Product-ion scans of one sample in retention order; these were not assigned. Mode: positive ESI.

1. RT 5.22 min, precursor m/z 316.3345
ProductMz	INTENSITY
314.320	286
298.311	158
279.235	173
273.106	203
255.874	158
254.150	165
183.124	188
168.920	150
150.062	158
149.106	180
149.059	1000
119.084	173
106.087	263
105.032	316

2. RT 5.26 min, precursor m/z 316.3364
ProductMz	INTENSITY
281.212	937
269.275	221
263.196	400
196.091	253
185.121	253
169.065	263
164.081	358
163.076	1000
159.975	232
149.061	505
139.122	232
131.085	232
110.102	211
105.034	716

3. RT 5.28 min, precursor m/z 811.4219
ProductMz	INTENSITY
793.522	69
770.469	66
419.191	102
418.190	296
417.188	1000
387.253	60
379.142	69
369.377	72
311.144	60
307.041	63
289.104	63
178.093	60
177.095	75
105.036	63

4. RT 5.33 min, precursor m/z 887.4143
ProductMz	INTENSITY
884.448	660
883.433	1000
868.423	489
819.109	489
713.448	489
690.373	511
671.292	639
482.571	553
301.292	745
282.276	681
217.111	511
203.141	468
151.069	468
139.075	660

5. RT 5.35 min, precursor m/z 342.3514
ProductMz	INTENSITY
316.169	311
308.294	355
222.084	311
187.106	267
165.089	300
164.075	378
163.074	1000
155.107	244
143.106	278
139.150	244
123.116	255
120.101	278
115.075	255
105.033	833

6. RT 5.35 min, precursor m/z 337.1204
ProductMz	INTENSITY
335.214	1000
331.213	310
313.020	296
251.129	296
151.143	282
137.133	310
117.072	268

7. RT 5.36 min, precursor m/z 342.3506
ProductMz	INTENSITY
340.255	245
325.264	161
325.196	232
324.198	155
308.300	155
163.077	1000
151.109	148
151.074	155
147.827	148
141.955	310
109.099	148
106.037	284
105.034	478
97.970	155

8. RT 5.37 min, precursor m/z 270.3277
ProductMz	INTENSITY
217.026	864
158.185	1000
151.023	909

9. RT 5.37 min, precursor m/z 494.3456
ProductMz	INTENSITY
475.101	80
341.781	83
335.100	299
334.096	1000
314.323	71
229.014	83
215.021	114
186.079	77
184.074	343
179.001	108
177.118	71
149.060	306
106.035	80
105.033	241

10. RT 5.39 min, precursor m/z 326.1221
ProductMz	INTENSITY
323.325	198
323.157	230
311.216	198
305.164	198
304.297	190
303.287	238
285.274	1000
268.268	238
267.270	698
265.254	214
227.165	302
181.120	214
149.060	603
105.033	746

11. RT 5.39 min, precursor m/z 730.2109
ProductMz	INTENSITY
727.001	88
435.081	192
434.074	1000
417.075	161
416.064	374
416.016	76
337.109	94
281.221	82
250.040	79
215.019	210
197.010	115
160.991	94
149.060	249
105.034	134

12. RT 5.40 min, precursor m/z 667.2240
ProductMz	INTENSITY
665.363	24
386.044	24
355.126	25
355.079	124
354.079	170
353.078	1000
351.217	25
351.192	22
209.152	20
105.033	22

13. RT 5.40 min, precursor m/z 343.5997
ProductMz	INTENSITY
342.083	1000
287.021	162
285.027	181
283.024	245
267.015	368
265.009	154
239.001	102
220.990	124
163.076	371
150.987	121
150.065	151
149.059	758
106.035	121
105.033	896

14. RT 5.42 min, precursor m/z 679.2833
ProductMz	INTENSITY
677.369	71
585.770	52
541.134	52
510.357	50
470.281	54
368.983	52
367.244	69
367.100	59
366.137	177
365.136	1000
338.111	158
337.106	501
283.172	52
227.128	52

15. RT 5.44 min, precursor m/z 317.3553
ProductMz	INTENSITY
301.198	27
298.313	54
271.272	24
269.268	33
262.229	36
262.094	27
251.255	27
151.064	33
150.062	155
149.060	1000
106.086	27
106.039	83
105.033	414

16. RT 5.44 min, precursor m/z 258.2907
ProductMz	INTENSITY
240.265	1000
221.953	489
197.114	489
189.159	558
187.171	442
175.110	489
171.137	465
163.077	861
149.131	558
129.047	442
123.116	489
121.099	512
108.085	768
105.036	489

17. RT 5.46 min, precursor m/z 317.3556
ProductMz	INTENSITY
273.309	34
264.236	93
263.236	71
245.226	92
165.127	37
159.959	34
159.091	39
151.112	46
150.063	101
149.059	1000
135.080	45
113.099	33
106.037	53
105.033	218

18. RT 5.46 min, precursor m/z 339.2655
ProductMz	INTENSITY
337.104	1000
337.020	32
296.161	30
261.042	34
257.250	48
239.974	29
208.093	45
159.964	29
153.127	33
151.079	29
142.975	30
141.956	51
140.092	27
128.066	30

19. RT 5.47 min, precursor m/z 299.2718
ProductMz	INTENSITY
284.295	566
282.275	196
275.257	128
266.286	178
258.249	142
257.246	1000
253.252	128
239.238	142
181.159	117
163.148	121
155.140	167
111.116	132
109.101	182
107.085	117

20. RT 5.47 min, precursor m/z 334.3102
ProductMz	INTENSITY
332.319	41
316.147	32
300.257	67
299.253	40
281.245	92
263.236	53
254.267	32
179.145	42
150.063	150
149.140	37
149.060	1000
113.101	37
106.037	56
105.034	223

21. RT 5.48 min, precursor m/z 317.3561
ProductMz	INTENSITY
307.156	76
281.244	110
264.242	186
263.240	104
253.250	91
245.231	183
207.176	73
179.179	117
158.129	69
149.060	1000
141.124	104
111.115	82
106.039	69
105.034	328

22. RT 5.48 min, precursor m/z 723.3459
ProductMz	INTENSITY
519.321	55
483.305	55
409.198	187
401.075	59
345.212	62
339.252	152
339.107	62
338.106	242
337.105	1000
313.132	57
266.142	59
190.151	59
153.127	55
143.089	66

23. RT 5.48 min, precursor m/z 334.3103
ProductMz	INTENSITY
332.308	90
303.241	62
297.093	76
245.231	110
172.113	59
155.104	62
155.044	59
151.065	59
150.063	315
149.059	1000
121.103	70
106.039	107
105.072	65
105.032	458

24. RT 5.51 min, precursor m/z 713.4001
ProductMz	INTENSITY
711.468	827
711.411	965
565.659	793
453.206	759
441.209	1000
375.231	931
334.223	759
329.189	759
293.226	862
237.148	862
221.057	759
201.113	827
171.124	965
107.086	896

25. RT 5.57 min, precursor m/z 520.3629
ProductMz	INTENSITY
517.398	50
502.338	59
499.004	39
338.278	172
337.274	330
293.102	77
185.073	104
184.074	1000
181.104	42
163.073	47
158.973	39
149.061	48
124.999	127
105.032	42

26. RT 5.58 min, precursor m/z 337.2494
ProductMz	INTENSITY
335.219	1000
311.909	444
299.166	444
268.203	511
263.047	422
251.195	467
251.072	467
220.139	444
208.113	444
189.124	489
157.101	467
139.967	600
119.084	467
101.098	555

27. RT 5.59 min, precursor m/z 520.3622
ProductMz	INTENSITY
502.326	59
498.497	47
485.322	43
345.245	35
338.274	39
337.272	83
263.239	49
227.038	37
185.080	70
184.073	1000
163.075	76
149.062	35
124.998	97
98.985	63

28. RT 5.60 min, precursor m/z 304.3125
ProductMz	INTENSITY
287.164	235
285.281	400
269.172	224
261.120	259
225.084	235
212.237	1000
203.104	294
169.122	294
168.874	247
153.912	306
147.084	259
113.099	224
95.085	282
91.054	671

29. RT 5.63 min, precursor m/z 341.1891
ProductMz	INTENSITY
325.142	294
293.148	134
192.113	163
191.106	1000
173.096	225
163.076	180
147.079	101
145.062	114
136.083	85
135.079	297
133.064	134
121.136	91
117.070	118
105.035	147

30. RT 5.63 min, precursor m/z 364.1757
ProductMz	INTENSITY
342.145	1000
321.145	792
305.207	875
303.196	833
249.129	1000
246.116	1000
243.104	792
243.066	792
229.951	833
211.129	792
105.032	792

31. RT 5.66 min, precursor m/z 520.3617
ProductMz	INTENSITY
505.393	176
502.319	282
369.224	225
328.173	162
247.926	155
245.939	190
238.955	155
189.125	183
184.073	1000
149.021	211
125.001	472
124.916	190
105.034	380
104.107	760

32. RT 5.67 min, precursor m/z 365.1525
ProductMz	INTENSITY
363.220	368
363.156	1000
361.831	276
346.129	342
345.138	316
327.255	289
323.157	276
243.104	237
209.117	263
197.083	250
189.099	289
164.074	302
161.002	250
119.086	250

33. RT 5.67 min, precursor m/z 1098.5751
ProductMz	INTENSITY
1081.510	128
433.205	229
389.181	222
261.136	132
243.116	165
237.108	132
218.103	158
217.107	526
199.094	177
173.082	233
156.074	113
155.071	1000
127.076	158
111.044	199

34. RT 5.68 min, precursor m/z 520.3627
ProductMz	INTENSITY
518.270	203
507.493	359
502.328	414
498.997	188
480.490	180
252.145	188
208.067	195
185.076	203
184.072	1000
163.075	313
149.022	211
145.070	188
124.997	320
104.107	750

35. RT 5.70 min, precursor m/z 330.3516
ProductMz	INTENSITY
315.236	61
312.324	84
311.221	59
307.208	61
295.932	59
290.001	64
279.230	66
163.075	237
150.066	171
149.060	1000
139.904	71
135.002	59
119.048	176
105.033	145

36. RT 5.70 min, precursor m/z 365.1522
ProductMz	INTENSITY
325.144	730
283.125	885
271.895	961
270.278	846
267.051	730
247.078	730
243.106	730
238.065	961
232.148	885
229.017	807
221.930	730
189.124	1000
129.157	922
129.058	769

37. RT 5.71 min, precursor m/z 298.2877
ProductMz	INTENSITY
286.874	97
275.262	280
258.251	121
257.247	1000
239.236	97
233.221	82
219.190	86
216.098	82
191.136	82
137.129	86
117.089	78
113.061	78
109.101	156
103.067	86

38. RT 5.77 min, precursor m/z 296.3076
ProductMz	INTENSITY
282.289	86
276.266	122
275.257	384
258.249	111
257.248	1000
239.238	108
227.956	108
165.071	93
163.077	97
131.108	86
127.150	136
126.089	93
123.121	82
111.119	93

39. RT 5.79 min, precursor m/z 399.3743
ProductMz	INTENSITY
351.744	20
339.151	21
312.661	29
297.298	219
296.728	23
296.294	1000
283.296	21
235.092	22
227.113	24
174.936	23
174.096	20
163.077	24
153.984	22

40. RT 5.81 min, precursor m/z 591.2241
ProductMz	INTENSITY
588.927	120
588.416	79
587.919	91
483.314	72
455.231	69
339.187	82
308.093	230
307.093	1000
281.148	91
265.157	66
255.235	66
248.117	69
149.094	69
111.044	72

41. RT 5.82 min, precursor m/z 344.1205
ProductMz	INTENSITY
328.082	213
327.078	1000
306.999	28
233.036	38
215.029	28
202.917	28
202.079	28
168.055	28
163.076	163
154.081	29
153.069	51
152.063	79
132.091	31
105.033	46

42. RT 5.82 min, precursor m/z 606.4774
ProductMz	INTENSITY
598.936	1000
598.439	763
597.943	891
564.903	509
520.944	527
497.854	491
497.311	600
444.412	564
340.361	436
338.099	473
323.071	691
296.329	709
227.207	673
105.034	509

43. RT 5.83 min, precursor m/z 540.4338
ProductMz	INTENSITY
533.405	202
532.906	310
532.403	1000
531.897	750
525.350	116
518.999	123
510.000	310
507.493	116
446.391	112
428.408	116
424.295	134
374.323	138
296.332	119
141.117	116

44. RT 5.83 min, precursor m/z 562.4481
ProductMz	INTENSITY
554.910	244
554.413	294
553.910	1000
550.680	131
519.013	122
498.866	122
417.375	190
403.354	167
388.342	154
333.703	199
269.096	113
264.271	113
237.148	185
233.077	185

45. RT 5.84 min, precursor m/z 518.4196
ProductMz	INTENSITY
512.824	171
511.392	232
510.893	695
510.386	1000
509.962	238
509.884	957
428.410	201
416.366	189
402.351	171
380.267	165
366.783	177
360.314	244
340.366	165
275.201	189

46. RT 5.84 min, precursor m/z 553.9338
ProductMz	INTENSITY
552.352	694
551.855	945
550.871	778
540.494	667
538.081	778
529.405	806
529.364	694
510.386	1000
498.862	694
478.883	667
235.962	639
217.137	722
207.036	639
187.041	694

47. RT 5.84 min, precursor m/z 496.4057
ProductMz	INTENSITY
489.373	160
488.874	157
488.374	605
487.869	1000
473.434	100
433.366	142
386.739	110
346.787	93
341.362	114
340.359	142
296.332	135
268.164	96
249.930	103
184.072	249

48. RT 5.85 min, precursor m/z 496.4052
ProductMz	INTENSITY
494.537	112
488.870	179
488.375	792
487.872	954
481.929	117
478.331	183
386.224	100
385.201	104
314.279	150
296.328	167
235.196	96
184.075	1000
133.089	104
104.107	242

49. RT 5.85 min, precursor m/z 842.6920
ProductMz	INTENSITY
620.413	359
534.463	359
528.600	500
518.329	391
491.482	406
336.238	625
319.113	391
297.332	531
296.332	1000
292.211	547
160.125	375
145.099	359
119.086	437
101.118	391

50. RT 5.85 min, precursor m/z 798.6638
ProductMz	INTENSITY
796.939	282
725.329	295
461.190	295
423.494	333
399.222	269
380.262	449
296.330	1000
292.215	474
275.097	295
268.301	282
240.007	295
135.117	333
134.091	308
116.104	333

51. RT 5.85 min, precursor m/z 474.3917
ProductMz	INTENSITY
466.866	246
466.364	572
465.859	1000
463.807	181
416.370	254
404.427	167
340.342	167
308.178	174
257.183	167
225.143	174
223.149	174
133.087	181
131.074	167
116.109	167

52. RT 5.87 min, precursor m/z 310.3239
ProductMz	INTENSITY
295.300	718
293.303	718
293.281	594
292.294	625
291.195	937
286.171	844
280.297	1000
277.215	687
275.191	656
268.154	1000
237.087	687
151.099	594
135.083	594
125.096	625

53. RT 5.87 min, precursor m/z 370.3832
ProductMz	INTENSITY
368.350	568
363.217	1000
312.236	595
308.911	595
308.289	622
285.153	703
283.115	568
242.202	757
216.183	568
211.008	595
175.113	568
120.103	541
109.101	541
102.090	541

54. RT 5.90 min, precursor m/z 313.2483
ProductMz	INTENSITY
243.208	329
196.968	329
195.142	302
181.088	329
149.133	329
149.062	1000
143.978	315
143.106	302
137.131	274
125.078	288
119.086	302
106.084	274
105.034	630
97.114	274

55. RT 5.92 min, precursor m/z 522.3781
ProductMz	INTENSITY
504.344	30
340.288	39
339.289	90
185.077	53
184.074	1000
125.000	122
98.984	32

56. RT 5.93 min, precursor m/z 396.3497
ProductMz	INTENSITY
380.309	294
379.305	1000
335.285	129
240.155	89
239.149	474
230.224	91
229.216	189
221.136	94
195.122	94
186.191	109
177.111	166
151.097	94
141.165	120
133.086	363

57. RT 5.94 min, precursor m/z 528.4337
ProductMz	INTENSITY
523.394	61
513.389	76
512.386	316
511.384	1000
371.228	86
327.203	66
317.268	62
273.243	115
229.215	152
221.137	113
178.117	50
177.113	135
141.163	60
133.087	180

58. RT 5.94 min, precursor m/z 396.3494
ProductMz	INTENSITY
394.359	106
381.312	120
380.307	279
379.306	1000
274.244	88
239.149	417
229.216	237
185.189	120
177.111	124
168.995	85
151.100	74
146.113	78
136.104	113
133.087	191

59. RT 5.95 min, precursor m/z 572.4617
ProductMz	INTENSITY
567.419	276
566.920	687
557.430	195
556.415	584
555.411	1000
415.256	243
371.224	276
365.136	222
327.198	216
313.272	974
309.184	205
273.245	297
177.115	319
133.085	254

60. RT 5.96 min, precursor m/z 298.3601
ProductMz	INTENSITY
281.255	125
278.149	130
276.259	245
275.257	386
265.216	141
258.249	348
257.247	1000
239.235	130
221.231	234
187.171	141
177.163	212
163.070	120
119.084	120
97.100	125

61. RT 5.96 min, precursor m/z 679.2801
ProductMz	INTENSITY
608.864	98
512.376	79
484.302	70
440.310	70
381.193	73
366.137	168
365.137	639
348.251	76
338.107	111
337.103	1000
295.228	70
203.073	73
197.108	70
150.062	70

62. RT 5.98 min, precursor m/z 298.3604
ProductMz	INTENSITY
276.270	246
275.259	419
257.247	1000
255.226	132
243.212	132
239.233	168
190.938	126
186.226	180
173.148	120
123.117	138
113.133	144
107.083	144
104.080	150
97.102	120

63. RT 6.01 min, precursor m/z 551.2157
ProductMz	INTENSITY
545.410	159
544.908	99
526.996	74
385.138	82
369.808	69
341.098	335
316.275	71
292.032	77
193.084	439
150.065	181
149.059	1000
133.098	69
115.961	77
105.033	269

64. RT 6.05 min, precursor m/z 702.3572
ProductMz	INTENSITY
365.136	1000
360.180	34
344.156	55
343.154	132
164.079	37
163.075	384
105.034	152

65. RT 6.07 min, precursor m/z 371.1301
ProductMz	INTENSITY
368.141	124
315.056	86
312.267	86
311.308	86
311.051	130
310.309	148
295.043	86
284.269	130
283.261	373
189.115	83
164.080	145
163.075	1000
106.037	109
105.034	515

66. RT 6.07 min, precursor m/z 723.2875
ProductMz	INTENSITY
643.339	24
604.266	31
552.851	24
551.184	24
522.258	38
494.245	24
384.115	70
383.107	112
382.114	222
381.110	1000
379.157	27
365.135	41
199.041	25
105.035	46

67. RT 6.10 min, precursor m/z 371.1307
ProductMz	INTENSITY
369.153	87
357.184	79
310.098	138
309.095	233
295.047	79
293.026	123
284.264	89
283.263	107
191.010	107
189.170	82
164.079	166
163.075	1000
106.037	102
105.034	890

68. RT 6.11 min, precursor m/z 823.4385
ProductMz	INTENSITY
649.346	73
583.405	77
515.292	108
482.260	318
481.254	1000
366.146	101
365.134	385
339.290	73
245.777	70
237.115	87
223.066	70
131.078	73
109.065	84
105.034	91

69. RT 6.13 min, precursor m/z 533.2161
ProductMz	INTENSITY
521.147	51
504.141	83
503.139	170
400.117	41
399.113	129
381.103	92
363.132	95
362.128	1000
319.051	30
301.108	45
164.081	25
163.075	125
106.038	35
105.034	85

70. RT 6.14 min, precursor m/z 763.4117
ProductMz	INTENSITY
423.241	35
422.235	190
421.233	1000
366.136	29
365.136	116
321.145	36
221.055	25
146.983	33

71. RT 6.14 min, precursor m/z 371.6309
ProductMz	INTENSITY
370.113	417
369.149	61
353.271	42
310.087	51
301.047	51
253.011	63
189.001	40
182.976	44
163.076	1000
145.068	40
130.063	44
107.069	42
106.036	69
105.034	476

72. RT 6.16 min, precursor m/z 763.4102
ProductMz	INTENSITY
707.413	23
438.079	28
437.083	27
436.088	35
435.086	45
423.267	35
423.231	47
422.233	169
421.232	1000
418.277	24
366.135	49
365.134	140
362.129	25
146.979	30

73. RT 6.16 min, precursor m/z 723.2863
ProductMz	INTENSITY
669.450	58
506.372	56
491.271	58
400.172	53
384.102	53
383.109	198
382.113	221
382.051	56
381.109	1000
377.170	53
371.163	58
366.132	56
365.137	58
161.098	63

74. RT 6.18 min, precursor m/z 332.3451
ProductMz	INTENSITY
330.341	141
268.099	141
255.127	141
240.264	197
185.126	134
150.063	218
149.060	1000
141.091	141
119.086	155
106.038	127
105.032	232
91.056	246

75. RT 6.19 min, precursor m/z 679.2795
ProductMz	INTENSITY
629.354	61
475.695	56
402.326	58
380.249	56
367.142	58
366.140	311
365.136	1000
338.112	157
337.106	520
285.230	61
233.151	56
172.993	63
171.121	56
145.099	56

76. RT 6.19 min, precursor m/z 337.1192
ProductMz	INTENSITY
335.128	512
334.338	1000
326.033	488
319.188	442
315.155	442
283.102	442
261.222	512
229.152	465
173.136	488
155.989	442

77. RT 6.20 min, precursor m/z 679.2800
ProductMz	INTENSITY
677.028	48
666.871	48
461.280	58
367.137	62
366.140	368
365.136	1000
347.291	48
339.117	70
338.109	132
337.104	246
257.243	50
255.232	48
191.158	48
156.091	48

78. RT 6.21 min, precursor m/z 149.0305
ProductMz	INTENSITY
132.000	204
131.017	204
121.101	194
121.029	1000
113.963	194
105.033	357
89.941	214

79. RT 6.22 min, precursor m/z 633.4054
ProductMz	INTENSITY
630.938	124
573.179	116
421.835	89
337.199	147
337.127	198
336.128	229
335.126	1000
333.167	112
321.237	89
320.252	112
319.223	97
267.029	89
177.113	124
147.047	89

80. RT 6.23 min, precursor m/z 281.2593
ProductMz	INTENSITY
263.236	647
245.227	1000
221.223	274
207.172	366
193.160	281
179.142	373
161.130	294
151.111	288
133.102	333
129.091	268
125.096	288
121.104	301
111.115	418
109.100	320

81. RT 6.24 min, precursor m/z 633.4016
ProductMz	INTENSITY
630.490	105
601.425	85
586.049	93
488.179	85
430.284	93
382.828	93
336.127	279
335.124	1000
327.169	89
322.100	89
321.236	97
221.140	85
171.100	81
142.085	89

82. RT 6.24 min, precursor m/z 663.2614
ProductMz	INTENSITY
661.419	89
656.483	361
655.987	312
404.838	86
353.096	123
352.104	238
351.102	1000
334.176	86
316.784	89
296.171	89
266.133	86
255.108	93
223.152	104
207.053	89

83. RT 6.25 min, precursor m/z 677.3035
ProductMz	INTENSITY
675.508	88
674.503	161
657.485	96
435.845	42
399.182	51
366.139	347
365.136	1000
337.104	125
297.242	57
263.170	37
202.179	40
174.117	35
163.075	102
133.087	35

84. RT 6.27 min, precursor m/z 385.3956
ProductMz	INTENSITY
383.288	35
369.102	35
366.699	38
355.205	48
325.329	326
324.327	1000
313.135	37
261.184	37
245.141	38
239.238	55
217.014	33
210.151	37
197.153	40
189.088	33

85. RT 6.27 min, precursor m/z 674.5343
ProductMz	INTENSITY
657.478	402
500.319	174
419.347	303
371.186	182
365.135	1000
351.248	182
349.291	174
337.103	356
281.198	182
190.145	189
177.107	167
133.087	174
130.072	174
95.089	197

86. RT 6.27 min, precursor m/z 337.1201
ProductMz	INTENSITY
335.127	1000
332.152	375
319.227	148
319.106	239
314.132	216
311.129	216
299.179	250
283.202	273
257.106	330
255.099	216
247.247	250
159.972	239
114.969	250

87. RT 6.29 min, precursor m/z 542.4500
ProductMz	INTENSITY
527.403	190
526.399	212
525.402	1000
423.234	160
372.230	112
371.230	164
302.757	112
287.254	141
267.156	134
265.159	130
261.105	257
243.236	331
177.111	123
133.086	227

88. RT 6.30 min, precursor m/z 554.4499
ProductMz	INTENSITY
552.903	242
547.424	203
546.417	1000
545.911	977
539.317	250
500.456	211
497.486	195
447.237	234
402.353	312
388.341	266
311.694	344
301.146	234
115.958	203
100.075	188

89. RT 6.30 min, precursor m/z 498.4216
ProductMz	INTENSITY
482.377	262
481.371	1000
393.325	80
328.204	80
327.200	243
287.260	172
283.169	78
265.163	193
243.233	78
221.141	113
200.005	73
177.113	184
134.092	90
133.086	217

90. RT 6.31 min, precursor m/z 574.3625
ProductMz	INTENSITY
568.427	47
567.923	93
534.914	42
301.144	288
280.163	201
279.159	755
227.125	91
206.089	51
205.086	528
150.026	113
149.023	1000
133.085	79
121.028	56
111.122	46

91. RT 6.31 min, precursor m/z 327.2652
ProductMz	INTENSITY
286.281	215
285.278	699
267.262	227
227.080	153
217.058	178
162.100	656
161.097	1000
149.021	135
147.078	141
135.043	767
131.108	141
131.090	129
109.100	135
103.077	147

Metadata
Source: Homo sapiens
Instrument: maXis
Material: skin swab
Dataset: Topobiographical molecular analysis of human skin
